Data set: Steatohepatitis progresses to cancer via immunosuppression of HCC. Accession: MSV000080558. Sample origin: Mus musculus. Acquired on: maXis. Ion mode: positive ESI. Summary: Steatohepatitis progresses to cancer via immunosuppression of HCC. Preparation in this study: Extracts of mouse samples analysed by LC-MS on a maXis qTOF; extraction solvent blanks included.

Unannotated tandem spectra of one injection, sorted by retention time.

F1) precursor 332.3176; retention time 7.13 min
# m/z | Int.
83.084 | 2
85.099 | 1
266.284 | 2
278.283 | 2
279.236 | 1
279.265 | 1
284.298 | 3
296.294 | 9
297.301 | 3
314.309 | 12
315.310 | 3
317.204 | 2
330.316 | 1
332.319 | 100

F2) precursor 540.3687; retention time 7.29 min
# m/z | Int.
104.106 | 35
125.000 | 11
146.980 | 4
166.087 | 9
184.074 | 100
258.114 | 5
321.259 | 3
339.277 | 4
483.248 | 22
484.250 | 7
504.348 | 17
505.350 | 8
522.354 | 10
526.333 | 4

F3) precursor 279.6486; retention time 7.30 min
# m/z | Int.
83.085 | 48
104.106 | 64
106.048 | 50
118.922 | 100
147.117 | 48
157.058 | 56
181.027 | 50
184.073 | 70
191.038 | 52
198.968 | 70
214.112 | 56
216.982 | 62
240.091 | 86
254.997 | 77

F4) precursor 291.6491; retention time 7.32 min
# m/z | Int.
79.050 | 33
92.063 | 28
104.106 | 100
109.099 | 27
154.945 | 29
162.946 | 62
184.070 | 75
189.133 | 34
240.032 | 39
240.099 | 66
259.163 | 32
268.187 | 29
273.168 | 29
274.157 | 28

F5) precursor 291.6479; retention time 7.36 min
# m/z | Int.
86.096 | 68
104.106 | 51
112.989 | 41
169.021 | 46
179.151 | 43
184.074 | 46
184.199 | 48
186.079 | 41
219.180 | 51
224.133 | 100
228.984 | 57
233.182 | 41
254.871 | 48
255.134 | 43

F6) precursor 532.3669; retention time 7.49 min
# m/z | Int.
95.083 | 3
137.135 | 3
201.070 | 14
213.124 | 2
226.135 | 2
243.092 | 3
248.071 | 2
260.116 | 6
351.184 | 2
361.274 | 2
515.351 | 2
529.348 | 5
530.328 | 4
532.366 | 100

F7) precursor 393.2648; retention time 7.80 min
# m/z | Int.
109.101 | 10
123.153 | 9
135.118 | 8
147.078 | 9
149.135 | 7
161.135 | 8
191.181 | 9
241.166 | 8
347.172 | 7
362.280 | 7
375.292 | 10
391.302 | 13
391.331 | 8
393.261 | 100

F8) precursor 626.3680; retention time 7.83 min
# m/z | Int.
122.058 | 9
155.011 | 24
211.034 | 8
229.050 | 9
234.975 | 11
286.071 | 67
292.303 | 28
534.320 | 23
542.327 | 12
543.326 | 8
623.310 | 12
624.303 | 8
624.437 | 9
626.368 | 100

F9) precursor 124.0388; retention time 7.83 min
# m/z | Int.
86.740 | 13
124.039 | 100

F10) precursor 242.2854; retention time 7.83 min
# m/z | Int.
95.082 | 7
99.118 | 7
113.030 | 11
158.057 | 9
178.038 | 9
179.119 | 9
188.190 | 5
191.090 | 7
199.098 | 12
218.126 | 10
242.288 | 100

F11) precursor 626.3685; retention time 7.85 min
# m/z | Int.
155.009 | 13
211.041 | 26
286.070 | 34
287.070 | 11
292.301 | 16
293.303 | 14
307.260 | 14
309.011 | 11
310.312 | 11
534.322 | 30
535.323 | 12
609.367 | 10
623.284 | 19
626.367 | 100

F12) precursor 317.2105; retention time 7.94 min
# m/z | Int.
83.084 | 3
121.105 | 3
131.085 | 3
141.090 | 4
191.144 | 3
194.997 | 3
214.121 | 3
265.250 | 4
281.245 | 5
282.273 | 4
283.271 | 3
284.348 | 4
315.312 | 4
317.209 | 100

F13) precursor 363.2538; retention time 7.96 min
# m/z | Int.
83.084 | 5
85.100 | 12
88.038 | 6
113.073 | 5
126.021 | 39
131.089 | 6
157.111 | 5
221.160 | 7
291.240 | 5
321.165 | 7
334.269 | 5
341.680 | 8
361.239 | 9
363.250 | 100

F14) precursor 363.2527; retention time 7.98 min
# m/z | Int.
108.009 | 12
126.023 | 41
133.101 | 8
154.126 | 9
166.976 | 12
202.107 | 12
245.203 | 9
277.270 | 9
298.250 | 9
319.213 | 10
344.173 | 9
361.228 | 17
361.350 | 36
363.249 | 100

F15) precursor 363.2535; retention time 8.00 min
# m/z | Int.
102.090 | 32
126.020 | 23
210.860 | 23
211.010 | 24
233.116 | 16
274.056 | 16
325.337 | 25
327.232 | 28
340.329 | 21
341.676 | 18
345.240 | 17
361.233 | 30
361.348 | 33
363.252 | 100

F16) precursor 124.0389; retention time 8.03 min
# m/z | Int.
123.054 | 11
123.092 | 6
124.039 | 100
124.086 | 60

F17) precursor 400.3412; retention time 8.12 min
# m/z | Int.
85.028 | 35
135.114 | 10
147.118 | 7
149.134 | 12
161.132 | 9
163.146 | 8
201.167 | 8
215.181 | 11
249.183 | 9
263.202 | 8
323.278 | 15
341.280 | 11
359.295 | 41
400.342 | 100

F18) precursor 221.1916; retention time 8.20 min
# m/z | Int.
81.067 | 9
95.084 | 9
109.105 | 21
120.054 | 12
135.045 | 9
149.025 | 13
159.972 | 10
162.019 | 9
163.149 | 15
177.163 | 28
203.177 | 45
212.063 | 11
214.109 | 13
221.192 | 100

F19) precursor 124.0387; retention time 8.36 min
# m/z | Int.
76.021 | 5
84.042 | 8
107.061 | 7
115.962 | 3
124.039 | 100

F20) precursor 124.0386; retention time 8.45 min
# m/z | Int.
79.029 | 4
80.048 | 3
97.047 | 3
99.949 | 5
116.968 | 3
124.039 | 100

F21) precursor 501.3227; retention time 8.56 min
# m/z | Int.
90.053 | 3
161.137 | 4
219.206 | 3
279.160 | 4
294.181 | 3
323.234 | 4
347.236 | 11
347.740 | 6
363.247 | 3
447.348 | 4
498.365 | 5
499.280 | 5
499.338 | 25
501.321 | 100

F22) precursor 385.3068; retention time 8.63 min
# m/z | Int.
81.067 | 9
123.118 | 7
149.131 | 6
159.116 | 6
161.134 | 11
187.151 | 6
189.168 | 8
203.178 | 10
229.190 | 6
235.167 | 7
275.233 | 6
303.178 | 6
339.269 | 8
385.309 | 100

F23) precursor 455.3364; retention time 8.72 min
# m/z | Int.
125.060 | 4
139.080 | 3
182.168 | 3
203.109 | 3
383.323 | 3
420.330 | 3
421.341 | 6
435.298 | 3
437.303 | 3
441.291 | 4
452.368 | 4
453.309 | 4
453.348 | 3
455.335 | 100

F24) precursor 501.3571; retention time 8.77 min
# m/z | Int.
126.020 | 1
128.060 | 1
277.226 | 1
336.293 | 1
478.331 | 1
482.358 | 1
484.335 | 1
486.342 | 1
487.351 | 1
498.323 | 1
498.365 | 1
499.314 | 5
499.371 | 3
501.357 | 100

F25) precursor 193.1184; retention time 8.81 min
# m/z | Int.
83.086 | 61
86.975 | 76
124.083 | 71
131.002 | 92
135.047 | 97
135.116 | 100
146.034 | 100
150.953 | 92
160.980 | 45
167.023 | 58
167.978 | 100
189.971 | 29

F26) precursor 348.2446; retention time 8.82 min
# m/z | Int.
112.027 | 5
121.103 | 7
131.003 | 8
149.014 | 4
193.118 | 5
223.052 | 7
230.138 | 13
237.221 | 5
293.187 | 6
311.192 | 37
312.196 | 6
329.198 | 7
346.333 | 4
348.243 | 100

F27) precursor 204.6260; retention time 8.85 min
# m/z | Int.
79.050 | 14
97.103 | 14
112.123 | 8
121.099 | 18
131.002 | 64
137.015 | 11
149.012 | 74
149.130 | 8
166.942 | 10
167.023 | 31
184.114 | 12
193.118 | 100
194.123 | 11
202.125 | 22

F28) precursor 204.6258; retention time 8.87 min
# m/z | Int.
81.067 | 10
107.090 | 4
109.103 | 5
112.990 | 4
116.984 | 6
121.098 | 8
130.979 | 5
131.001 | 47
134.997 | 7
135.121 | 7
149.013 | 25
167.023 | 6
184.111 | 6
193.116 | 100

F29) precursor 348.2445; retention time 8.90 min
# m/z | Int.
93.068 | 8
131.002 | 8
149.009 | 5
159.085 | 4
219.213 | 9
237.217 | 8
293.184 | 6
310.316 | 5
311.193 | 37
311.254 | 6
312.200 | 7
329.205 | 24
331.197 | 4
348.243 | 100

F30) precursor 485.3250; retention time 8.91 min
# m/z | Int.
83.084 | 4
163.075 | 11
165.091 | 2
175.113 | 4
189.122 | 3
229.170 | 3
262.155 | 5
324.735 | 3
447.352 | 4
449.369 | 3
465.375 | 4
482.409 | 2
483.307 | 15
485.322 | 100

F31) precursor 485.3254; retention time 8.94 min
# m/z | Int.
121.098 | 9
149.135 | 5
157.097 | 5
163.073 | 8
191.073 | 5
262.151 | 9
263.154 | 4
313.272 | 4
465.354 | 5
482.341 | 5
482.400 | 5
483.305 | 18
483.385 | 8
485.325 | 100

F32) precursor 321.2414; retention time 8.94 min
# m/z | Int.
81.072 | 11
85.100 | 10
89.020 | 10
154.944 | 9
171.025 | 12
185.050 | 10
210.967 | 9
233.235 | 11
235.210 | 11
305.203 | 10
305.275 | 12
319.217 | 25
319.310 | 18
321.237 | 100

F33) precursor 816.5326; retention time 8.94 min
# m/z | Int.
120.080 | 9
184.075 | 32
215.140 | 100
233.165 | 26
261.161 | 11
314.246 | 6
488.341 | 7
538.370 | 19
539.375 | 10
554.513 | 32
555.526 | 18
556.377 | 11
557.371 | 7
816.533 | 62

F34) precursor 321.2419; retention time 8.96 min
# m/z | Int.
83.085 | 12
95.083 | 21
137.133 | 11
245.230 | 13
257.120 | 13
266.135 | 12
267.087 | 15
275.200 | 18
294.145 | 12
305.244 | 21
305.273 | 16
319.251 | 12
319.334 | 11
321.245 | 100

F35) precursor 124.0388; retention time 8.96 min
# m/z | Int.
83.056 | 5
110.038 | 5
124.038 | 100

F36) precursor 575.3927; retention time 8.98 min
# m/z | Int.
101.075 | 6
148.001 | 16
184.074 | 22
217.115 | 6
221.155 | 5
263.161 | 7
313.271 | 11
512.379 | 6
515.405 | 7
572.400 | 7
572.469 | 9
573.376 | 60
573.464 | 9
575.393 | 100

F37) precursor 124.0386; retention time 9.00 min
# m/z | Int.
84.957 | 3
96.044 | 5
105.032 | 4
124.040 | 100

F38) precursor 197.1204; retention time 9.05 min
# m/z | Int.
81.068 | 19
83.047 | 9
95.086 | 14
105.067 | 9
109.100 | 17
119.084 | 14
123.114 | 25
125.965 | 9
131.001 | 49
133.103 | 9
139.086 | 11
149.013 | 100
167.024 | 43
197.124 | 10

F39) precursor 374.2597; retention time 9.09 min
# m/z | Int.
112.027 | 6
131.002 | 16
135.116 | 6
149.014 | 17
167.023 | 5
243.144 | 8
245.228 | 8
263.240 | 16
319.195 | 10
337.205 | 27
337.277 | 5
338.213 | 7
355.221 | 5
374.260 | 100

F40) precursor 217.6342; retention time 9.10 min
# m/z | Int.
81.068 | 13
86.975 | 6
91.052 | 5
93.068 | 4
112.991 | 5
123.117 | 7
131.002 | 40
149.012 | 42
149.135 | 4
167.024 | 16
181.124 | 4
190.034 | 4
197.122 | 41
206.126 | 100

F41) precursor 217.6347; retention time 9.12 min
# m/z | Int.
81.068 | 10
95.084 | 50
97.101 | 8
131.003 | 50
133.103 | 7
135.114 | 7
136.117 | 7
149.013 | 83
167.022 | 46
197.121 | 62
201.104 | 7
203.109 | 8
206.126 | 100
215.127 | 8

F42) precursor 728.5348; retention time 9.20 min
# m/z | Int.
197.120 | 3
319.196 | 4
337.206 | 11
374.259 | 54
374.762 | 24
375.261 | 6
377.267 | 100
378.271 | 18
551.399 | 31
551.900 | 22
552.399 | 7

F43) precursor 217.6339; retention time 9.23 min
# m/z | Int.
81.069 | 6
95.085 | 10
97.097 | 3
109.098 | 4
112.992 | 5
121.100 | 6
131.002 | 21
149.012 | 33
167.024 | 19
175.148 | 6
197.122 | 100
206.126 | 75
215.135 | 4

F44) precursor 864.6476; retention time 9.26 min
# m/z | Int.
142.027 | 100
143.029 | 3
369.354 | 14
510.373 | 20
511.372 | 5

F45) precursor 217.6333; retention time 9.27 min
# m/z | Int.
81.068 | 12
91.053 | 4
100.990 | 8
107.083 | 5
131.001 | 27
137.135 | 7
149.012 | 50
150.016 | 6
153.008 | 6
167.024 | 17
179.095 | 5
197.121 | 100
198.124 | 5
206.126 | 93

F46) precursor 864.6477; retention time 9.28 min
# m/z | Int.
142.026 | 100
147.117 | 3
369.351 | 23
370.356 | 8
510.371 | 20
511.370 | 4
513.361 | 3

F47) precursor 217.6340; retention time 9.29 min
# m/z | Int.
79.051 | 10
95.083 | 8
109.100 | 15
112.993 | 11
121.100 | 11
131.003 | 37
149.012 | 49
167.022 | 42
175.150 | 11
176.152 | 10
197.121 | 100
206.026 | 9
206.128 | 68
207.128 | 15

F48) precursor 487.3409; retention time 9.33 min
# m/z | Int.
147.116 | 4
303.230 | 3
347.766 | 3
369.218 | 4
471.350 | 3
484.315 | 9
484.380 | 4
485.326 | 100
485.426 | 4
487.340 | 65

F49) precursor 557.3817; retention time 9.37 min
# m/z | Int.
88.037 | 9
95.084 | 5
106.050 | 5
369.335 | 19
370.347 | 9
399.262 | 4
536.345 | 7
538.352 | 6
540.375 | 7
541.388 | 4
554.347 | 8
555.364 | 25
555.475 | 5
557.383 | 100

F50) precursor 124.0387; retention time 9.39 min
# m/z | Int.
78.034 | 5
122.072 | 3
124.039 | 100

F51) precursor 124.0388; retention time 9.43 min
# m/z | Int.
84.053 | 3
106.031 | 3
109.051 | 5
113.962 | 7
124.039 | 100

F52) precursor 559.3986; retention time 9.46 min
# m/z | Int.
207.137 | 4
231.142 | 5
235.133 | 7
336.229 | 6
350.757 | 6
539.376 | 5
541.379 | 5
545.422 | 4
556.367 | 15
556.466 | 6
557.302 | 8
557.385 | 100
557.454 | 9
559.399 | 70

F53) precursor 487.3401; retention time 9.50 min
# m/z | Int.
121.102 | 3
135.083 | 3
137.134 | 3
149.099 | 3
246.161 | 3
262.149 | 5
313.270 | 3
350.256 | 4
449.366 | 3
471.339 | 3
484.312 | 5
485.259 | 6
485.323 | 57
487.339 | 100

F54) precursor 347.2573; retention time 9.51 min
# m/z | Int.
109.102 | 3
112.027 | 6
121.033 | 2
203.138 | 3
223.051 | 3
231.151 | 5
239.232 | 3
240.236 | 2
313.205 | 6
315.172 | 3
331.207 | 3
339.311 | 3
345.242 | 3
347.256 | 100

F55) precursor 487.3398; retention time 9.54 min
# m/z | Int.
81.068 | 2
262.154 | 3
265.181 | 2
291.195 | 2
313.271 | 2
469.333 | 2
484.312 | 5
484.376 | 2
485.150 | 2
485.323 | 65
487.341 | 100

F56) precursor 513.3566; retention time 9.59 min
# m/z | Int.
112.028 | 5
142.026 | 100
231.145 | 13
295.193 | 8
313.205 | 6
331.215 | 8
350.261 | 32
350.760 | 30
369.352 | 11
370.355 | 6
387.246 | 5
510.296 | 6
511.340 | 31
513.353 | 51

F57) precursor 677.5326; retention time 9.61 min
# m/z | Int.
223.050 | 8
231.141 | 7
313.206 | 9
331.217 | 10
347.257 | 100
348.259 | 20
349.270 | 12
350.259 | 76
350.762 | 28
353.268 | 88
515.396 | 64
515.896 | 30
516.405 | 10
675.483 | 6

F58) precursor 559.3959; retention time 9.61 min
# m/z | Int.
207.137 | 3
235.128 | 8
263.125 | 4
445.242 | 3
504.250 | 7
541.396 | 4
543.399 | 3
556.374 | 12
556.438 | 5
557.381 | 100
559.397 | 72

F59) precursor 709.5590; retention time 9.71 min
# m/z | Int.
353.268 | 100
354.270 | 19
355.273 | 3
363.265 | 6
379.283 | 79
380.287 | 20
528.405 | 3

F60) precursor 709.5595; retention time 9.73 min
# m/z | Int.
184.073 | 5
353.268 | 100
354.273 | 18
379.284 | 88
380.286 | 22
